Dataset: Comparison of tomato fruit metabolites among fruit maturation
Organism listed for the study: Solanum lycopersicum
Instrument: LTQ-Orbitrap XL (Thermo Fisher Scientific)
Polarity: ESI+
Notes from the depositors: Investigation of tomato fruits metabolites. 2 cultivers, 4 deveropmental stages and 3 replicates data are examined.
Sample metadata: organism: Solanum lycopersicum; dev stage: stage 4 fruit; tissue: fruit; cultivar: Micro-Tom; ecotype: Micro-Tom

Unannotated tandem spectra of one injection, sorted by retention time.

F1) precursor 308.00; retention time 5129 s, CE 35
(266.80, 28)
(279.83, 100)

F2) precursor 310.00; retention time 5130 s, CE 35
(267.78, 66)
(280.70, 100)

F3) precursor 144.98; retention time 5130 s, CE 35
(144.47, 100)

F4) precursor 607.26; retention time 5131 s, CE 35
(606.90, 100)

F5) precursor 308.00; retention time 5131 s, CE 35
(190.01, 28)
(280.90, 53)
(287.14, 100)
(290.88, 21)

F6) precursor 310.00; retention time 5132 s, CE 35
(267.71, 78)
(268.77, 58)
(281.90, 100)
(282.95, 18)
(300.36, 27)

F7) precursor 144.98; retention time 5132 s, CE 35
(144.50, 100)

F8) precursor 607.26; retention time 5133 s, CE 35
(606.85, 100)

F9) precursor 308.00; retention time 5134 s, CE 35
(249.98, 12)
(266.86, 24)
(280.70, 100)
(281.86, 47)
(288.95, 27)
(305.10, 36)

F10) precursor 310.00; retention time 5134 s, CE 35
(245.99, 95)
(283.68, 51)
(289.07, 100)

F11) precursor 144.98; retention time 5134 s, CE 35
(144.47, 100)
(145.48, 3)

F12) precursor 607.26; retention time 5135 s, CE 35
(606.89, 100)

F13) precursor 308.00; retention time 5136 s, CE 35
(279.92, 35)
(288.22, 100)

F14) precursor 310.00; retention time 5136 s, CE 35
(156.16, 24)
(251.90, 16)
(281.85, 22)
(291.83, 100)
(300.75, 18)

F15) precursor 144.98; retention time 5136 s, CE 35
(142.87, 100)

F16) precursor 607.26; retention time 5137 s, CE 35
(606.89, 100)

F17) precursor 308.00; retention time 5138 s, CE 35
(244.74, 20)
(265.71, 7)
(280.78, 100)
(290.93, 37)

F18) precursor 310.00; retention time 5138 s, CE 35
(268.82, 28)
(282.77, 11)
(288.91, 47)
(291.71, 35)
(297.83, 100)
(300.25, 13)

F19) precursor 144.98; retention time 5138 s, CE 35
(144.45, 100)

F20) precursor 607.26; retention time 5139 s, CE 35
(606.83, 100)

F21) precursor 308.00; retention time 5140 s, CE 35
(258.80, 100)
(266.79, 96)
(286.93, 40)
(287.71, 100)
(289.88, 52)

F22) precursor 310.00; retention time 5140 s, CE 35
(268.97, 35)
(285.75, 51)
(289.95, 80)
(291.72, 100)

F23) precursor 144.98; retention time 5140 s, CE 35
(144.46, 100)

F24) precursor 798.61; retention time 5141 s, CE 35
(336.78, 9)
(338.89, 11)
(601.09, 26)
(617.60, 6)
(618.78, 100)
(762.85, 13)
(778.62, 4)
(779.98, 14)
(780.81, 7)

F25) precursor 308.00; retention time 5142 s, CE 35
(265.79, 23)
(279.70, 26)
(290.86, 100)
(299.29, 19)

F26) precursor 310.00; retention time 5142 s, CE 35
(240.73, 35)
(265.00, 66)
(267.85, 91)
(281.73, 95)
(288.73, 89)
(289.73, 17)
(291.97, 19)
(293.03, 100)

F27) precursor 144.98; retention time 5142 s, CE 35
(144.43, 100)

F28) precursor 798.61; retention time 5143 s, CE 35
(336.89, 11)
(338.85, 11)
(601.15, 28)
(617.27, 3)
(618.09, 8)
(618.99, 100)
(763.12, 10)
(779.05, 5)
(780.01, 9)
(780.69, 15)
(798.85, 2)

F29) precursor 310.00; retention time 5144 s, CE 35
(277.22, 100)

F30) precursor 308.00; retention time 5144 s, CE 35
(272.29, 100)

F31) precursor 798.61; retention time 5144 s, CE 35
(336.77, 13)
(338.91, 10)
(601.20, 29)
(617.32, 3)
(617.93, 11)
(618.86, 100)
(763.00, 8)
(778.83, 4)
(779.76, 7)
(780.64, 15)
(798.69, 3)

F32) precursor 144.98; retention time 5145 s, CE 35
(144.40, 100)
(145.45, 3)

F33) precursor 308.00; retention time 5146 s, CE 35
(280.81, 58)
(282.07, 100)
(293.19, 57)

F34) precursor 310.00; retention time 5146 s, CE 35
(281.80, 90)
(288.85, 100)
(291.85, 82)

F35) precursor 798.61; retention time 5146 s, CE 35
(336.78, 15)
(338.97, 11)
(601.02, 32)
(618.08, 25)
(618.90, 100)
(762.47, 5)
(763.12, 9)
(778.29, 2)
(779.49, 9)
(780.47, 23)
(798.99, 3)

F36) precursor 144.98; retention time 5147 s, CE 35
(144.47, 100)
(145.46, 3)

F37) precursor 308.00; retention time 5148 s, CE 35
(230.85, 22)
(249.84, 31)
(266.75, 100)
(287.25, 88)

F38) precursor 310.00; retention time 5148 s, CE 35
(234.95, 16)
(267.73, 49)
(269.75, 52)
(283.76, 33)
(303.89, 100)

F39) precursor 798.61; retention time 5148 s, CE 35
(336.94, 8)
(338.91, 9)
(601.13, 26)
(617.91, 10)
(618.86, 100)
(762.90, 12)
(778.22, 3)
(779.37, 8)
(780.39, 21)

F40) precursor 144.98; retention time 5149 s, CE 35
(144.42, 100)
(145.46, 3)
